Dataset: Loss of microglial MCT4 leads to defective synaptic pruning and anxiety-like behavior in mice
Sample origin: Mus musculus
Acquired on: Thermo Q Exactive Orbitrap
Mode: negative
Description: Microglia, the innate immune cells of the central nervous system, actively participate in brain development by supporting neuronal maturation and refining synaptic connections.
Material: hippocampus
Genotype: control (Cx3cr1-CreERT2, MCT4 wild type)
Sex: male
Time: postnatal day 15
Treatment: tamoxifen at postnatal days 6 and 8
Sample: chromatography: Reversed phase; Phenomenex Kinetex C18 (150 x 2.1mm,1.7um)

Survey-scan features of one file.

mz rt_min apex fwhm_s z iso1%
141.984 1.10 3.2e3 4 - -
110.034 1.11 2.9e4 55 - -
93.008 1.11 1.5e4 42 - -
173.956 1.11 1.1e4 47 - -
152.045 1.11 9.7e3 36 - -
96.019 1.11 7.6e3 35 - -
84.020 1.11 5.4e3 44 - -
244.013 1.11 5.3e3 15 - -
138.018 1.11 4.8e3 13 - -
217.011 1.11 4.4e3 20 - -
96.971 1.11 4.3e3 12 - -
98.970 1.12 1.4e4 33 - -
112.039 1.12 1.1e4 42 - -
166.061 1.12 9.3e3 38 - -
93.000 1.12 4.6e3 20 - -
82.016 1.12 4.1e3 8 - -
192.928 1.12 4.1e3 9 - -
80.000 1.12 4.0e3 5 - -
170.056 1.12 3.7e3 11 - -
94.976 1.13 6.5e3 42 - -
116.923 1.13 6.2e3 27 - -
134.895 1.13 3.4e3 7 - -
299.098 1.14 4.7e3 26 - -
83.000 1.14 4.2e3 3 - -
222.961 1.14 3.8e3 3 - -
164.894 1.14 1.7e4 43 - -
94.028 1.14 8.5e3 43 - -
83.026 1.14 4.8e3 5 - -
223.117 1.14 4.2e3 12 - -
144.110 1.14 3.4e3 3 - -
215.009 1.15 5.1e3 9 - -
354.061 1.17 6.3e3 36 - -
218.982 1.17 3.4e3 8 - -
135.893 1.18 1.6e4 32 - -
202.002 1.18 5.8e3 32 - -
260.902 1.18 5.5e3 16 - -
130.094 1.18 4.8e3 4 - -
217.013 1.18 4.8e3 23 - -
256.910 1.18 4.6e3 20 - -
155.902 1.18 4.3e3 7 - -
165.074 1.19 5.8e4 10 - -
121.039 1.19 4.0e4 17 - -
136.890 1.19 4.0e4 34 - -
150.937 1.19 2.4e4 42 - -
180.921 1.19 1.2e4 36 - -
196.900 1.19 1.1e4 25 - -
141.066 1.19 6.4e3 53 - -
133.039 1.19 5.9e3 52 - -
140.034 1.19 5.4e3 36 - -
196.935 1.19 5.1e3 26 - -
98.954 1.19 5.0e3 17 - -
202.996 1.19 4.1e3 14 - -
92.032 1.19 3.9e3 3 - -
91.002 1.20 8.7e3 40 - -
98.043 1.20 6.5e3 39 - -
118.925 1.21 3.9e4 49 - -
101.034 1.21 2.4e4 56 - -
65.997 1.21 9.7e3 54 - -
214.984 1.21 4.8e3 5 - -
232.978 1.21 4.4e3 7 - -
114.029 1.21 4.3e3 13 - -
266.034 1.21 3.9e3 6 - -
172.957 1.21 9.2e4 48 - -
195.905 1.21 2.4e4 34 - -
232.059 1.21 1.1e4 10 - -
204.063 1.21 7.9e3 10 - -
146.035 1.21 5.8e3 29 - -
185.081 1.21 5.1e3 12 - -
190.930 1.21 5.0e3 28 - -
241.059 1.21 3.6e3 4 - -
96.976 1.22 2.5e4 49 - -
73.039 1.22 1.1e4 47 - -
246.074 1.22 4.4e3 6 - -
204.983 1.22 4.3e3 9 - -
114.935 1.22 3.9e3 6 - -
222.120 1.22 3.8e3 10 - -
98.034 1.23 1.7e4 42 - -
156.065 1.23 4.7e3 21 - -
122.974 1.23 3.2e3 4 - -
196.928 1.23 3.2e3 8 - -
154.946 1.24 2.8e4 48 - -
172.885 1.24 1.4e4 41 - -
99.924 1.24 1.1e4 36 - -
212.916 1.24 8.7e3 46 - -
198.953 1.24 8.1e3 42 - -
238.869 1.24 5.2e3 10 - -
184.949 1.24 4.5e3 26 - -
173.994 1.24 3.4e3 4 - -
92.024 1.25 7.6e4 53 - -
113.034 1.25 6.1e4 54 - -
95.024 1.25 5.8e4 55 - -
84.008 1.25 4.5e4 44 - -
107.024 1.25 4.3e4 44 - -
72.992 1.25 2.7e4 44 - -
65.013 1.25 2.4e4 55 - -
102.018 1.25 1.7e4 53 - -
103.002 1.25 1.4e4 39 - -
97.003 1.25 1.3e4 31 - -
88.002 1.25 1.1e4 52 - -
123.019 1.25 1.1e4 39 - -
115.013 1.25 1.1e4 50 - -
84.019 1.25 1.1e4 38 - -
126.029 1.25 1.1e4 39 - -
155.045 1.25 1.1e4 40 - -
99.990 1.25 1.1e4 5 - -
141.029 1.25 9.5e3 35 - -
135.019 1.25 7.5e3 19 - -
127.013 1.25 7.2e3 34 - -
94.003 1.25 7.2e3 37 - -
109.003 1.25 5.5e3 17 - -
237.871 1.25 5.2e3 10 - -
112.003 1.25 5.1e3 27 - -
153.029 1.25 5.0e3 15 - -
116.024 1.25 4.6e3 22 - -
137.023 1.25 3.4e3 6 - -
157.005 1.25 3.3e3 4 - -
136.014 1.25 3.1e3 5 - -
134.972 1.26 5.0e4 46 - -
134.035 1.26 2.0e4 55 - -
88.986 1.26 9.5e3 37 - -
105.018 1.26 6.9e3 40 - -
150.030 1.26 6.4e3 34 - -
240.870 1.26 6.1e3 32 - -
213.907 1.26 5.8e3 37 - -
234.872 1.26 4.8e3 13 - -
182.988 1.26 4.0e3 10 - -
151.039 1.26 3.2e3 5 - -
100.998 1.28 5.3e4 5 - -
147.066 1.28 3.4e3 12 - -
215.009 1.29 5.5e3 2 - -
76.986 1.31 8.3e3 24 - -
214.896 1.31 5.7e3 41 - -
242.943 1.31 3.9e3 4 - -
199.133 1.31 3.8e3 6 - -
323.921 1.31 3.4e3 6 - -
115.050 1.32 1.1e5 46 - -
103.013 1.32 1.1e5 53 - -
95.979 1.32 4.5e4 48 - -
156.942 1.32 2.0e4 39 - -
252.969 1.32 1.8e4 45 - -
90.018 1.32 1.3e4 51 - -
110.043 1.32 6.5e3 39 - -
128.045 1.32 5.4e3 22 - -
122.966 1.32 5.2e3 8 - -
142.061 1.32 4.2e3 7 - -
186.899 1.32 4.1e3 20 - -
237.871 1.32 3.8e3 15 - -
202.996 1.32 3.5e3 6 - -
164.963 1.32 3.2e3 3 - -
136.050 1.33 3.5e4 49 - -
116.034 1.33 2.0e4 55 - -
105.044 1.33 1.7e4 71 - -
129.029 1.33 1.4e4 53 - -
167.019 1.33 1.4e4 17 - -
135.030 1.33 1.2e4 8 - -
192.910 1.33 8.9e3 32 - -
76.002 1.33 7.3e3 50 - -
125.059 1.33 4.0e3 3 - -
98.972 1.33 3.2e3 5 - -
126.055 1.33 5.5e3 28 - -
111.044 1.33 4.1e3 10 - -
306.076 1.33 3.8e3 6 - -
175.043 1.33 3.7e3 8 - -
193.072 1.33 3.4e3 11 - -
69.016 1.35 8.0e3 41 - -
94.982 1.35 5.1e3 4 - -
85.003 1.36 5.6e4 51 - -
116.078 1.36 3.5e3 4 - -
190.918 1.36 3.4e3 5 - -
143.045 1.37 9.9e3 53 - -
170.905 1.37 8.3e3 40 - -
227.041 1.37 6.2e3 37 - -
142.995 1.37 6.0e3 26 - -
222.914 1.37 5.4e3 33 - -
184.967 1.37 2.9e3 4 - -
169.908 1.38 2.3e4 41 - -
122.958 1.38 3.9e3 4 - -
74.960 1.38 3.5e3 5 - -
82.016 1.38 3.2e3 5 - -
114.038 1.38 2.9e3 6 - -
100.998 1.39 6.2e4 4 - -
132.922 1.39 1.4e4 41 - -
99.990 1.39 1.1e4 5 - -
66.008 1.39 7.9e3 40 - -
241.082 1.39 1.1e4 8 - -
166.930 1.39 4.4e3 8 - -
166.983 1.40 9.0e3 53 - -
238.869 1.40 4.8e3 8 - -
112.998 1.40 4.6e3 7 - -
177.040 1.40 3.9e3 10 - -
209.961 1.40 3.8e3 5 - -
155.902 1.40 3.8e3 17 - -
170.056 1.40 3.3e3 4 - -
190.967 1.40 3.2e3 6 - -
202.996 1.41 4.3e3 6 - -
238.912 1.41 3.3e3 11 - -
73.015 1.42 1.1e4 46 - -
223.117 1.42 4.0e3 6 - -
348.043 1.42 3.8e3 8 - -
168.910 1.43 2.3e4 38 - -
